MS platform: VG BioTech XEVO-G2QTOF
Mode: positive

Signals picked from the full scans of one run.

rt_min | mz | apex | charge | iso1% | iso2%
2.35 | 382.184 | 1.1e3 | - | - | -
2.35 | 182.081 | 9.1e2 | - | - | -
2.35 | 195.064 | 4.4e2 | - | - | -
2.36 | 307.093 | 5.1e2 | - | - | -
2.36 | 483.197 | 1.2e3 | - | - | -
2.36 | 227.102 | 9.4e2 | - | - | -
2.37 | 182.986 | 4.6e2 | - | - | -
2.37 | 355.102 | 4.5e2 | 1 | 35 | -
2.38 | 278.100 | 5.8e2 | - | - | -
2.38 | 214.084 | 7.1e2 | - | - | -
2.38 | 320.169 | 4.3e2 | - | - | -
2.38 | 278.105 | 5.2e2 | - | - | -
2.38 | 221.089 | 4.8e2 | - | - | -
2.38 | 384.112 | 4.5e2 | - | - | -
2.38 | 619.252 | 4.4e2 | - | - | -
2.38 | 373.109 | 4.2e2 | - | - | -
2.38 | 241.091 | 5.9e2 | - | - | -
2.38 | 158.116 | 5.8e2 | - | - | -
2.38 | 331.078 | 5.2e2 | - | - | -
2.38 | 556.219 | 5.1e2 | - | - | -
2.38 | 385.114 | 8.2e2 | - | - | -
2.38 | 250.131 | 5.2e2 | - | - | -
2.39 | 186.955 | 5.9e2 | - | - | -
2.39 | 169.048 | 5.3e2 | - | - | -
2.39 | 113.059 | 4.7e2 | - | - | -
2.39 | 193.070 | 4.2e2 | - | - | -
2.41 | 254.146 | 4.5e2 | - | - | -
2.42 | 283.129 | 4.8e2 | - | - | -
2.42 | 221.132 | 4.4e2 | - | - | -
2.42 | 221.127 | 9.8e2 | - | - | -
2.42 | 556.201 | 4.9e2 | - | - | -
2.42 | 502.271 | 5.4e2 | 1 | 28 | -
2.42 | 232.096 | 4.9e2 | - | - | -
2.43 | 605.281 | 8.7e2 | - | - | -
2.43 | 115.086 | 5.0e2 | - | - | -
2.43 | 322.214 | 5.7e2 | - | - | -
2.43 | 283.159 | 6.3e2 | - | - | -
2.44 | 265.119 | 9.1e2 | - | - | -
2.44 | 195.064 | 5.7e2 | - | - | -
2.44 | 155.034 | 5.8e2 | - | - | -
2.44 | 337.138 | 6.2e2 | - | - | -
2.44 | 808.293 | 4.3e2 | - | - | -
2.44 | 182.081 | 9.0e2 | - | - | -
2.45 | 195.069 | 4.3e2 | - | - | -
2.45 | 203.139 | 7.2e2 | - | - | -
2.45 | 517.152 | 1.0e3 | - | - | -
2.46 | 193.069 | 5.4e2 | - | - | -
2.46 | 182.985 | 5.1e2 | - | - | -
2.46 | 177.053 | 5.0e2 | - | - | -
2.46 | 251.102 | 4.6e2 | - | - | -
2.46 | 605.232 | 6.0e2 | - | - | -
2.46 | 171.993 | 4.8e2 | - | - | -
2.47 | 355.102 | 7.0e2 | - | - | -
2.47 | 128.950 | 5.0e2 | - | - | -
2.48 | 141.958 | 6.4e2 | - | - | -
2.48 | 372.225 | 4.3e2 | - | - | -
2.51 | 117.055 | 5.0e2 | - | - | -
2.52 | 838.308 | 4.2e2 | - | - | -
2.53 | 182.986 | 5.5e2 | - | - | -
2.54 | 213.074 | 5.9e2 | - | - | -
2.54 | 258.136 | 4.5e2 | - | - | -
2.54 | 249.122 | 5.0e2 | - | - | -
2.55 | 213.077 | 9.9e2 | - | - | -
2.55 | 180.103 | 5.8e2 | - | - | -
2.56 | 252.139 | 7.4e2 | - | - | -
2.56 | 186.956 | 5.6e2 | - | - | -
2.56 | 252.143 | 6.6e2 | - | - | -
2.56 | 212.067 | 4.7e2 | - | - | -
2.56 | 213.075 | 9.6e2 | - | - | -
2.56 | 499.139 | 4.5e2 | - | - | -
2.56 | 281.100 | 9.8e2 | - | - | -
2.57 | 387.152 | 4.3e2 | - | - | -
2.57 | 646.256 | 4.4e2 | - | - | -
2.58 | 135.101 | 1.1e3 | - | - | -
2.58 | 984.350 | 8.2e2 | - | - | -
2.58 | 484.203 | 5.4e2 | - | - | -
2.58 | 343.217 | 4.6e2 | - | - | -
2.59 | 499.145 | 5.9e2 | - | - | -
2.59 | 252.140 | 5.2e2 | - | - | -
2.59 | 985.361 | 5.0e2 | - | - | -
2.59 | 182.986 | 5.1e2 | - | - | -
2.60 | 984.364 | 6.3e2 | - | - | -
2.60 | 499.139 | 7.5e2 | - | - | -
2.60 | 792.289 | 6.5e2 | - | - | -
2.60 | 792.305 | 8.2e2 | - | - | -
2.60 | 252.143 | 4.4e2 | - | - | -
2.61 | 207.101 | 6.1e2 | - | - | -
2.61 | 484.207 | 5.0e2 | - | - | -
2.61 | 646.255 | 4.7e2 | - | - | -
2.61 | 345.133 | 6.4e2 | - | - | -
2.61 | 181.049 | 5.4e2 | - | - | -
2.63 | 517.150 | 6.7e2 | 1 | 24 | -
2.63 | 193.070 | 9.4e2 | - | - | -
2.63 | 258.135 | 8.7e2 | - | - | -
2.63 | 711.205 | 6.0e2 | - | - | -
2.63 | 273.064 | 4.8e2 | - | - | -
2.64 | 691.198 | 4.8e2 | - | - | -
2.64 | 258.132 | 8.7e2 | - | - | -
2.64 | 501.143 | 7.6e2 | - | - | -
2.64 | 167.070 | 4.3e2 | - | - | -
